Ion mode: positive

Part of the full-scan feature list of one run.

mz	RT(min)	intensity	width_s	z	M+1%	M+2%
427.393	15.25	4.8e1	10	-	-	-
751.525	15.25	3.6e1	8	-	-	-
402.288	15.25	3.0e1	5	-	-	-
509.479	15.26	1.2e2	13	-	-	-
492.447	15.26	1.2e2	9	-	-	-
547.497	15.26	8.2e1	6	-	-	-
449.381	15.26	7.5e1	8	-	-	-
589.532	15.26	7.0e1	4	-	-	-
422.358	15.26	6.9e1	5	-	-	-
484.494	15.26	6.0e1	4	-	-	-
381.204	15.26	4.2e1	7	-	-	-
428.416	15.26	3.6e1	6	-	-	-
100.960	15.26	3.3e1	7	-	-	-
141.925	15.26	3.2e1	11	-	-	-
562.523	15.27	1.3e2	13	1	54	-
702.546	15.27	8.8e1	3	-	-	-
513.419	15.27	8.3e1	3	-	-	-
582.582	15.27	6.5e1	7	-	-	-
611.512	15.27	6.1e1	8	-	-	-
641.533	15.27	5.7e1	4	-	-	-
101.509	15.27	5.3e1	40	-	-	-
102.090	15.27	4.4e1	2	-	-	-
114.017	15.27	4.1e1	30	-	-	-
282.224	15.27	3.7e1	7	-	-	-
666.590	15.27	3.6e1	5	-	-	-
113.017	15.28	1.2e2	43	-	-	-
112.519	15.28	1.1e2	45	-	-	-
186.983	15.28	1.1e2	9	-	-	-
533.479	15.28	9.2e1	7	-	-	-
100.013	15.28	8.5e1	44	-	-	-
145.958	15.28	6.8e1	34	-	-	-
411.360	15.28	6.2e1	10	-	-	-
471.364	15.28	5.9e1	3	-	-	-
567.562	15.28	5.6e1	10	-	-	-
383.220	15.28	5.1e1	3	-	-	-
525.414	15.28	4.8e1	3	-	-	-
663.466	15.28	4.4e1	11	-	-	-
621.612	15.28	4.4e1	8	-	-	-
256.917	15.28	3.9e1	29	-	-	-
434.364	15.28	3.7e1	6	-	-	-
686.658	15.28	3.6e1	7	-	-	-
138.980	15.28	3.5e1	7	-	-	-
529.449	15.29	1.5e2	49	-	-	-
504.452	15.29	1.1e2	6	-	-	-
488.410	15.29	7.5e1	23	-	-	-
672.527	15.29	7.0e1	19	-	-	-
456.452	15.29	6.4e1	7	-	-	-
650.651	15.29	6.1e1	7	-	-	-
457.353	15.29	5.7e1	7	-	-	-
363.285	15.29	4.6e1	7	-	-	-
664.665	15.29	4.2e1	7	-	-	-
338.341	15.29	3.5e1	4	-	-	-
483.351	15.29	3.5e1	4	-	-	-
141.985	15.30	1.5e2	46	-	-	-
482.459	15.30	1.4e2	4	-	-	-
546.492	15.30	1.1e2	6	-	-	-
530.463	15.30	1.1e2	12	-	-	-
284.912	15.30	9.4e1	13	-	-	-
544.491	15.30	9.4e1	5	-	-	-
569.489	15.30	7.8e1	5	-	-	-
594.590	15.30	7.7e1	6	-	-	-
461.374	15.30	7.4e1	6	-	-	-
609.533	15.30	6.3e1	4	-	-	-
453.792	15.30	5.8e1	6	-	-	-
624.642	15.30	5.1e1	5	-	-	-
393.319	15.30	3.9e1	6	-	-	-
217.108	15.30	3.0e1	5	-	-	-
628.523	15.31	9.9e1	7	-	-	-
186.981	15.31	9.9e1	11	-	-	-
223.989	15.31	9.1e1	68	-	-	-
568.579	15.31	7.5e1	8	-	-	-
620.612	15.31	7.4e1	8	-	-	-
602.559	15.31	6.8e1	8	-	-	-
450.390	15.31	6.0e1	3	-	-	-
391.299	15.31	5.0e1	7	-	-	-
485.494	15.31	3.1e1	3	-	-	-
110.019	15.31	3.1e1	23	-	-	-
480.443	15.31	1.3e2	7	-	-	-
497.482	15.31	8.0e1	6	-	-	-
610.602	15.31	7.7e1	4	-	-	-
540.442	15.31	7.6e1	7	-	-	-
512.408	15.31	7.3e1	5	-	-	-
646.623	15.31	7.2e1	15	-	-	-
286.909	15.31	4.7e1	36	-	-	-
500.405	15.31	4.7e1	5	-	-	-
506.466	15.32	1.5e2	28	-	-	-
498.404	15.32	9.6e1	9	-	-	-
620.600	15.32	8.7e1	11	-	-	-
514.429	15.32	6.3e1	6	-	-	-
488.400	15.32	6.0e1	8	-	-	-
583.493	15.32	5.6e1	9	-	-	-
676.662	15.32	4.4e1	7	-	-	-
561.505	15.33	9.7e1	12	-	-	-
575.518	15.33	8.3e1	9	-	-	-
580.580	15.33	7.8e1	6	-	-	-
746.565	15.33	7.1e1	11	-	-	-
632.593	15.33	7.0e1	5	-	-	-
712.614	15.33	5.1e1	10	-	-	-
372.105	15.33	4.9e1	7	-	-	-
151.953	15.33	4.9e1	12	-	-	-
747.578	15.33	3.9e1	13	-	-	-
507.464	15.34	1.3e2	14	-	-	-
564.535	15.34	1.1e2	9	-	-	-
451.394	15.34	9.7e1	3	-	-	-
419.338	15.34	9.6e1	5	-	-	-
473.372	15.34	9.1e1	5	-	-	-
547.486	15.34	9.0e1	9	-	-	-
396.333	15.34	8.0e1	17	-	-	-
554.444	15.34	6.2e1	6	-	-	-
420.346	15.34	4.6e1	3	-	-	-
568.197	15.34	4.4e1	7	-	-	-
256.265	15.34	3.6e1	25	-	-	-
339.267	15.34	3.6e1	7	-	-	-
455.343	15.34	3.4e1	5	-	-	-
791.601	15.34	3.3e1	8	-	-	-
519.142	15.34	3.1e1	4	-	-	-
661.487	15.34	2.8e1	2	-	-	-
447.360	15.35	8.7e1	6	-	-	-
554.179	15.35	4.8e1	7	-	-	-
500.514	15.35	3.6e1	7	-	-	-
143.962	15.36	1.5e2	66	-	-	-
371.100	15.36	1.3e2	7	-	-	-
519.459	15.36	1.3e2	14	-	-	-
537.504	15.36	1.2e2	4	-	-	-
550.534	15.36	1.0e2	6	-	-	-
557.471	15.36	9.0e1	14	-	-	-
577.541	15.36	8.2e1	5	-	-	-
554.559	15.36	7.2e1	12	-	-	-
117.962	15.36	3.7e1	25	-	-	-
633.461	15.36	3.1e1	4	-	-	-
302.899	15.36	3.0e1	3	-	-	-
531.457	15.36	1.4e2	18	-	-	-
182.963	15.36	1.2e2	37	-	-	-
592.574	15.36	9.1e1	8	-	-	-
513.413	15.36	8.5e1	3	-	-	-
558.484	15.36	8.1e1	3	-	-	-
401.289	15.36	7.9e1	14	-	-	-
379.308	15.36	6.2e1	5	-	-	-
380.327	15.36	5.5e1	4	-	-	-
751.518	15.36	3.9e1	4	-	-	-
555.178	15.36	3.5e1	3	-	-	-
373.101	15.36	3.4e1	3	-	-	-
678.263	15.36	3.4e1	5	-	-	-
478.430	15.37	1.1e2	6	-	-	-
600.501	15.37	1.0e2	3	-	-	-
523.497	15.37	1.0e2	11	-	-	-
502.433	15.37	6.9e1	4	-	-	-
245.883	15.37	6.3e1	11	-	-	-
595.594	15.37	4.5e1	9	-	-	-
273.170	15.37	3.8e1	6	-	-	-
658.523	15.38	1.2e2	11	-	-	-
501.412	15.38	1.0e2	16	-	-	-
423.358	15.38	1.0e2	9	-	-	-
588.537	15.38	9.9e1	12	-	-	-
702.547	15.38	9.6e1	10	-	-	-
650.638	15.38	6.8e1	6	-	-	-
408.357	15.38	6.0e1	13	-	-	-
630.484	15.38	4.7e1	4	-	-	-
412.371	15.38	3.7e1	8	-	-	-
172.986	15.38	3.2e1	3	-	-	-
480.449	15.39	1.5e2	44	-	-	-
140.997	15.39	1.3e2	66	-	-	-
555.455	15.39	1.0e2	14	-	-	-
469.438	15.39	9.3e1	3	-	-	-
335.277	15.39	8.5e1	12	-	-	-
380.331	15.39	6.0e1	5	-	-	-
627.539	15.39	5.7e1	7	-	-	-
637.639	15.39	4.1e1	4	-	-	-
584.488	15.40	1.1e2	15	-	-	-
574.526	15.40	1.0e2	8	-	-	-
498.500	15.40	1.0e2	8	-	-	-
563.526	15.40	9.4e1	5	-	-	-
526.533	15.40	8.7e1	19	-	-	-
620.600	15.40	8.2e1	2	-	-	-
670.574	15.40	7.6e1	4	-	-	-
568.482	15.40	7.4e1	10	-	-	-
391.292	15.40	6.6e1	14	-	-	-
611.512	15.40	6.1e1	6	-	-	-
394.344	15.40	4.8e1	16	-	-	-
513.514	15.40	4.0e1	7	-	-	-
458.359	15.40	3.9e1	9	-	-	-
678.253	15.40	3.1e1	8	-	-	-
515.428	15.41	1.1e2	15	-	-	-
186.984	15.41	1.0e2	5	-	-	-
284.911	15.41	9.0e1	20	-	-	-
539.533	15.41	8.7e1	5	-	-	-
616.590	15.41	6.6e1	3	-	-	-
660.491	15.41	5.4e1	4	-	-	-
100.958	15.41	3.5e1	8	-	-	-
244.889	15.41	3.5e1	13	-	-	-
546.492	15.42	1.3e2	6	-	-	-
499.399	15.42	8.5e1	23	-	-	-
457.349	15.42	6.7e1	4	-	-	-
407.340	15.42	6.0e1	3	-	-	-
431.337	15.42	5.5e1	18	-	-	-
790.596	15.42	5.5e1	13	-	-	-
581.583	15.42	5.3e1	6	-	-	-
395.334	15.42	4.3e1	5	-	-	-
744.566	15.42	4.0e1	4	-	-	-
524.511	15.42	1.4e2	6	-	-	-
523.489	15.42	1.3e2	9	-	-	-
495.454	15.42	1.2e2	4	-	-	-
540.448	15.42	1.2e2	21	-	-	-
584.498	15.42	1.0e2	6	-	-	-
504.444	15.42	1.0e2	20	-	-	-
483.465	15.42	9.4e1	6	-	-	-
437.377	15.42	9.2e1	16	-	-	-
554.564	15.42	7.9e1	8	-	-	-
642.556	15.42	7.7e1	4	-	-	-
636.639	15.42	7.2e1	5	-	-	-
716.557	15.42	7.1e1	5	-	-	-
621.581	15.42	7.0e1	4	-	-	-
672.540	15.42	6.9e1	3	-	-	-
674.659	15.42	4.7e1	4	-	-	-
663.481	15.42	4.7e1	4	-	-	-
415.304	15.42	4.4e1	2	-	-	-
707.500	15.42	3.7e1	7	-	-	-
536.512	15.43	1.5e2	13	-	-	-
481.445	15.43	1.2e2	5	-	-	-
509.482	15.43	1.2e2	5	-	-	-
561.512	15.43	1.1e2	6	-	-	-
591.539	15.43	9.8e1	5	-	-	-
594.584	15.43	9.3e1	4	-	-	-
484.483	15.43	9.1e1	16	-	-	-
459.360	15.43	9.1e1	13	-	-	-
436.374	15.43	7.3e1	14	-	-	-
624.636	15.43	6.7e1	8	-	-	-
714.600	15.43	6.1e1	7	-	-	-
638.655	15.43	5.3e1	9	-	-	-
373.248	15.43	3.4e1	10	-	-	-
709.518	15.43	3.2e1	5	-	-	-
774.603	15.43	2.9e1	5	-	-	-
454.401	15.44	1.6e2	6	-	-	-
529.440	15.44	1.5e2	10	-	-	-
492.446	15.44	1.4e2	24	-	-	-
560.517	15.44	1.3e2	5	-	-	-
507.458	15.44	1.3e2	6	-	-	-
533.474	15.44	1.3e2	9	-	-	-
580.573	15.44	1.1e2	5	-	-	-
607.559	15.44	1.0e2	4	-	-	-
498.398	15.44	9.9e1	12	-	-	-
585.496	15.44	9.4e1	23	-	-	-
525.513	15.44	8.9e1	14	-	-	-
396.336	15.44	8.4e1	8	-	-	-
439.395	15.44	8.3e1	12	-	-	-
603.545	15.44	7.6e1	7	-	-	-
474.392	15.44	6.6e1	11	-	-	-
282.279	15.44	6.2e1	10	-	-	-
555.559	15.44	4.2e1	7	-	-	-
151.954	15.44	4.1e1	5	-	-	-
291.253	15.44	4.0e1	8	-	-	-
338.345	15.44	3.8e1	11	-	-	-
471.469	15.44	3.1e1	7	-	-	-
486.499	15.44	3.0e1	10	-	-	-
453.410	15.45	1.1e2	18	-	-	-
620.593	15.45	1.0e2	4	-	-	-
142.992	15.45	6.3e1	52	-	-	-
686.541	15.45	4.6e1	5	-	-	-
353.289	15.45	4.2e1	4	-	-	-
336.295	15.45	4.2e1	11	-	-	-
412.386	15.45	2.9e1	4	-	-	-
565.540	15.46	9.5e1	6	-	-	-
588.546	15.46	8.9e1	9	-	-	-
117.963	15.46	3.8e1	14	-	-	-
402.291	15.46	3.2e1	11	-	-	-
352.300	15.46	3.1e1	8	-	-	-
715.197	15.46	3.1e1	5	-	-	-
551.522	15.47	9.9e1	8	-	-	-
544.480	15.47	9.6e1	15	-	-	-
634.626	15.47	8.5e1	7	-	-	-
409.353	15.47	7.8e1	6	-	-	-
448.374	15.47	5.4e1	7	-	-	-
327.260	15.47	4.9e1	4	-	-	-
149.025	15.47	4.5e1	32	-	-	-
338.337	15.47	4.3e1	6	-	-	-
527.530	15.47	4.1e1	5	-	-	-
604.389	15.47	3.5e1	5	-	-	-
501.407	15.47	1.2e2	12	-	-	-
590.557	15.47	1.1e2	5	-	-	-
511.494	15.47	9.9e1	19	-	-	-
483.456	15.47	9.8e1	4	-	-	-
568.474	15.47	6.3e1	4	-	-	-
644.602	15.47	6.0e1	6	-	-	-
429.328	15.47	4.9e1	3	-	-	-
273.166	15.47	4.4e1	11	-	-	-
487.387	15.48	1.1e2	19	-	-	-
598.506	15.48	8.7e1	3	-	-	-
391.300	15.48	7.3e1	8	-	-	-
380.326	15.48	5.9e1	7	-	-	-
334.309	15.48	4.5e1	14	-	-	-
692.697	15.48	4.1e1	5	-	-	-
365.289	15.48	3.7e1	6	-	-	-
535.492	15.49	1.5e2	14	-	-	-
518.468	15.49	1.4e2	14	-	-	-
452.406	15.49	1.2e2	52	-	-	-
543.453	15.49	1.2e2	18	-	-	-
620.604	15.49	1.1e2	5	-	-	-
628.532	15.49	1.0e2	4	-	-	-
599.510	15.49	1.0e2	11	-	-	-
615.514	15.49	9.7e1	4	-	-	-
616.576	15.49	8.0e1	8	-	-	-
746.580	15.49	6.8e1	6	-	-	-
704.546	15.49	6.1e1	6	-	-	-
660.496	15.49	5.3e1	4	-	-	-
834.621	15.49	2.9e1	5	-	-	-
505.447	15.50	1.6e2	24	-	-	-
520.482	15.50	1.5e2	22	-	-	-
538.521	15.50	1.4e2	5	-	-	-
481.439	15.50	1.4e2	6	-	-	-
558.492	15.50	1.1e2	8	-	-	-
513.418	15.50	1.1e2	8	-	-	-
186.982	15.50	1.0e2	27	-	-	-
498.393	15.50	9.5e1	4	-	-	-
431.336	15.50	5.7e1	5	-	-	-
444.350	15.50	4.7e1	13	-	-	-
621.623	15.50	4.4e1	4	-	-	-
528.554	15.50	3.7e1	7	-	-	-
337.251	15.50	2.9e1	4	-	-	-
480.443	15.51	1.4e2	17	-	-	-
577.540	15.51	9.5e1	9	-	-	-
464.405	15.51	9.2e1	9	-	-	-
716.546	15.51	6.3e1	4	-	-	-
690.680	15.51	4.6e1	4	-	-	-
472.372	15.51	3.8e1	2	-	-	-
711.627	15.51	3.3e1	4	-	-	-
507.465	15.52	1.4e2	2	-	-	-
515.421	15.52	1.3e2	8	-	-	-
530.458	15.52	1.2e2	8	-	-	-
604.562	15.52	1.2e2	12	-	-	-
504.448	15.52	1.0e2	6	-	-	-
498.502	15.52	9.8e1	11	-	-	-
634.615	15.52	8.9e1	3	-	-	-
646.618	15.52	8.1e1	9	-	-	-
284.914	15.52	8.0e1	4	-	-	-
422.368	15.52	8.0e1	13	-	-	-
465.410	15.53	1.4e2	36	-	-	-
590.548	15.53	1.1e2	5	-	-	-
606.584	15.53	1.0e2	30	-	-	-
648.635	15.53	8.6e1	22	-	-	-
271.278	15.53	7.4e1	9	-	-	-
366.319	15.53	7.3e1	7	-	-	-
525.415	15.53	6.1e1	6	-	-	-
415.308	15.53	5.4e1	8	-	-	-
726.654	15.53	4.7e1	3	-	-	-
674.513	15.53	4.7e1	3	-	-	-
291.257	15.53	4.2e1	5	-	-	-
632.601	15.53	1.0e2	4	-	-	-
499.405	15.53	9.6e1	5	-	-	-
271.275	15.53	9.4e1	8	-	-	-
645.593	15.53	5.4e1	3	-	-	-
664.660	15.53	5.3e1	4	-	-	-
790.587	15.53	5.2e1	10	-	-	-
527.542	15.53	4.4e1	9	-	-	-
434.353	15.53	4.3e1	4	-	-	-
693.586	15.53	3.3e1	4	-	-	-
432.353	15.53	3.1e1	5	-	-	-
503.428	15.54	1.5e2	30	-	-	-
565.547	15.54	1.0e2	4	-	-	-
611.504	15.54	7.5e1	4	-	-	-
660.624	15.54	7.1e1	5	-	-	-
486.388	15.54	6.0e1	6	-	-	-
624.512	15.54	3.7e1	3	-	-	-
694.621	15.54	3.2e1	4	-	-	-
477.411	15.55	1.5e2	11	-	-	-
658.518	15.55	1.2e2	9	-	-	-
585.493	15.55	1.0e2	6	-	-	-
544.470	15.55	9.4e1	6	-	-	-
596.604	15.55	9.3e1	17	-	-	-
411.362	15.55	7.2e1	9	-	-	-
450.399	15.55	6.3e1	5	-	-	-
245.882	15.55	5.7e1	10	-	-	-
651.647	15.55	4.3e1	5	-	-	-
114.016	15.55	2.9e1	5	-	-	-
524.513	15.56	1.6e2	5	-	-	-
564.544	15.56	1.6e2	19	-	-	-
658.522	15.56	1.2e2	6	-	-	-
525.505	15.56	1.1e2	5	-	-	-
397.345	15.56	7.0e1	8	-	-	-
273.172	15.56	5.3e1	6	-	-	-
598.626	15.56	3.8e1	3	-	-	-
556.575	15.56	3.7e1	5	-	-	-
592.567	15.57	1.4e2	4	-	-	-
527.443	15.57	1.3e2	6	-	-	-
463.397	15.57	1.3e2	33	-	-	-
516.443	15.57	1.1e2	9	-	-	-
436.374	15.57	7.6e1	4	-	-	-
669.570	15.57	6.3e1	5	-	-	-
446.345	15.57	5.4e1	5	-	-	-
349.270	15.57	5.4e1	5	-	-	-
533.366	15.57	5.0e1	4	-	-	-
353.289	15.57	4.8e1	5	-	-	-
458.354	15.57	4.2e1	5	-	-	-
465.406	15.58	1.6e2	11	-	-	-
549.501	15.58	1.6e2	6	-	-	-
409.350	15.58	9.3e1	15	-	-	-
469.447	15.58	8.9e1	5	-	-	-
335.277	15.58	8.7e1	8	-	-	-
627.546	15.58	8.6e1	7	-	-	-
636.636	15.58	8.4e1	6	-	-	-
457.349	15.58	7.9e1	9	-	-	-
